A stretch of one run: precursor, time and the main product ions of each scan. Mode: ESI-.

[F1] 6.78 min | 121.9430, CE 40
61.987=1000 63.992=33

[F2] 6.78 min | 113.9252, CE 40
97.930=101 99.925=1000 113.925=351

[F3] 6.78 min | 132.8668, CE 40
99.925=188 100.933=173 115.920=1000 116.920=127 132.867=406

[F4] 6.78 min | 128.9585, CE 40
61.987=1000 98.938=58 113.925=352

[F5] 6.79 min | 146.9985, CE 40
61.987=1000

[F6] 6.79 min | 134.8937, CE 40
61.987=13 99.925=42 134.894=1000

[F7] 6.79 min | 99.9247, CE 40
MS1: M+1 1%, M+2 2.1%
83.930=11 99.925=1000

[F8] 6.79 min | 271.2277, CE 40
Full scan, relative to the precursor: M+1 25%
92.927=151 94.924=346 96.921=115 109.031=22 152.883=67 154.881=39 212.840=35 225.222=545 226.225=80 271.228=1000

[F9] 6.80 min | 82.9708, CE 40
55.134=982 61.397=1000

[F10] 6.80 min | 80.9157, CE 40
80.916=1000 80.939=7

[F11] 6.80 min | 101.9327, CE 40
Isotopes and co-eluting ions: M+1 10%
57.033=60 61.988=58 74.961=52 101.934=1000

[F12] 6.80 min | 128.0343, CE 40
61.987=1000 100.293=44 128.035=431

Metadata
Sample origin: Homo sapiens
Mass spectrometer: Thermo Q Exactive HF-X Orbitrap
Study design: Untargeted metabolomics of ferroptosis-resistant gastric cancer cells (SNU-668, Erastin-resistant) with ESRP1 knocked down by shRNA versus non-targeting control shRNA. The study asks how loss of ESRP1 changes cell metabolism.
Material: gastric cancer cells
Method: negative ion mode
Strain: SNU-668 Erastin-resistant
Genotype: non-targeting control shRNA
Sample: treatment: Control
Study: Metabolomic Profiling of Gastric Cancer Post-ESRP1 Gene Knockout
